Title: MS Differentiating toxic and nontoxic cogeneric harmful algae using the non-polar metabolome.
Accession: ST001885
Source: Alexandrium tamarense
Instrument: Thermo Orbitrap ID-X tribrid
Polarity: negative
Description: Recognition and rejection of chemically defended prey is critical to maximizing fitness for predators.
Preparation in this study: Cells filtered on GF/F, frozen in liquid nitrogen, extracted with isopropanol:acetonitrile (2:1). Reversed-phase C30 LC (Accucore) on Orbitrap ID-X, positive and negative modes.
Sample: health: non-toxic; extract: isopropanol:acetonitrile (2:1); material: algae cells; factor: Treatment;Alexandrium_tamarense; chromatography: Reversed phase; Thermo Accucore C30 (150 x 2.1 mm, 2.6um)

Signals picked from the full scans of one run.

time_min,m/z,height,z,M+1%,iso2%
3.10,283.265,1.7e5,-,-,-
3.10,1003.530,1.1e5,1,87,-
3.10,1000.556,1.1e5,-,-,-
3.10,848.504,7.3e4,-,-,-
3.10,479.091,7.0e4,-,-,-
3.11,788.486,4.2e5,-,-,-
3.11,858.501,4.1e5,1,43,20
3.11,897.642,2.6e5,1,52,-
3.11,896.517,2.2e5,1,59,-
3.11,973.512,1.1e5,-,-,-
3.11,1707.014,8.4e4,-,-,-
3.11,569.022,8.2e4,-,-,-
3.11,1593.018,8.2e4,-,-,-
3.11,537.018,7.9e4,-,-,-
3.11,609.400,7.9e4,-,-,-
3.12,1253.773,2.4e5,1,97,42
3.12,969.524,1.8e5,1,67,-
3.12,471.400,1.5e5,-,-,-
3.12,987.534,1.3e5,1,69,-
3.12,795.506,1.3e5,-,-,-
3.12,696.542,1.3e5,-,-,-
3.12,750.514,1.1e5,1,42,-
3.12,867.508,1.0e5,1,59,107
3.12,959.496,9.3e4,-,-,-
3.12,519.027,8.1e4,-,-,-
3.12,465.018,7.7e4,-,-,-
3.12,856.598,7.4e4,-,-,-
3.12,385.010,7.3e4,-,-,-
3.13,1663.094,1.4e5,1,94,-
3.13,991.502,8.9e4,-,-,-
3.13,941.535,8.5e4,-,-,-
3.13,829.512,8.2e4,-,-,-
3.13,244.986,7.4e4,-,-,-
3.14,768.527,2.1e5,1,63,-
3.14,401.005,9.3e4,-,-,-
3.14,920.647,8.1e4,1,63,-
3.15,615.463,1.3e5,-,-,-
3.15,933.498,8.6e4,-,-,-
3.15,944.572,8.5e4,-,-,-
3.16,1055.596,2.6e5,1,53,17
3.16,1131.666,1.9e5,1,56,-
3.16,741.472,1.7e5,1,52,-
3.16,769.464,1.1e5,1,57,-
3.16,616.466,9.0e4,-,-,-
3.16,764.392,7.6e4,-,-,-
3.16,174.956,7.3e4,-,-,-
3.16,1595.056,7.2e4,1,106,-
3.17,409.311,2.5e5,1,32,-
3.17,649.411,1.7e5,-,-,-
3.17,985.519,1.1e5,1,36,-
3.17,397.010,7.0e4,-,-,-
3.17,881.470,7.0e4,-,-,-
3.18,831.455,4.2e5,1,45,-
3.18,693.418,2.8e5,1,31,-
3.18,879.503,2.8e5,1,53,-
3.18,1527.943,2.7e5,1,84,31
3.18,950.529,2.3e5,1,90,-
3.18,911.586,1.1e5,-,-,-
3.18,789.493,8.0e4,-,-,-
3.18,711.505,7.1e4,-,-,-
3.19,839.564,4.1e5,1,47,19
3.19,807.483,2.8e5,1,62,34
3.19,231.932,2.0e5,-,-,-
3.19,789.483,1.8e5,1,53,-
3.19,173.436,1.1e5,-,-,-
3.19,579.027,7.5e4,-,-,-
3.19,384.994,7.0e4,-,-,-
3.20,1143.633,3.6e5,1,72,24
3.20,1590.026,1.5e5,1,70,-
3.20,666.495,1.5e5,1,42,-
3.20,485.433,1.0e5,-,-,-
3.20,858.574,9.2e4,-,-,-
3.20,383.014,8.0e4,-,-,-
3.21,1635.065,2.7e5,1,104,60
3.21,877.216,2.4e5,1,43,45
3.22,1065.271,2.0e5,1,31,-
3.23,869.612,1.1e5,-,-,-
3.23,459.327,1.1e5,-,-,-
3.23,1856.181,7.9e4,1,97,101
3.24,906.567,3.5e5,1,61,24
3.24,1709.114,9.4e4,1,121,65
3.24,565.520,8.9e4,-,-,-
3.24,350.988,7.0e4,-,-,-
3.25,788.486,1.6e5,-,-,-
3.25,856.562,1.0e5,1,53,-
3.25,856.573,9.1e4,1,61,-
3.26,818.496,8.3e4,-,-,-
3.27,791.488,1.7e5,-,-,-
3.27,1034.525,1.1e5,1,67,-
3.28,790.548,7.0e4,-,-,-
3.29,1265.983,1.1e5,-,-,-
3.29,772.491,8.9e4,-,-,-
3.29,756.523,7.4e4,-,-,-
3.30,806.536,4.2e5,1,55,29
3.30,650.500,9.8e4,-,-,-
3.31,1639.093,1.2e5,1,149,64
3.31,809.963,9.3e4,-,-,-
3.31,823.245,8.6e4,-,-,-
3.31,1422.992,8.3e4,-,-,-
3.32,718.511,3.1e5,1,34,-
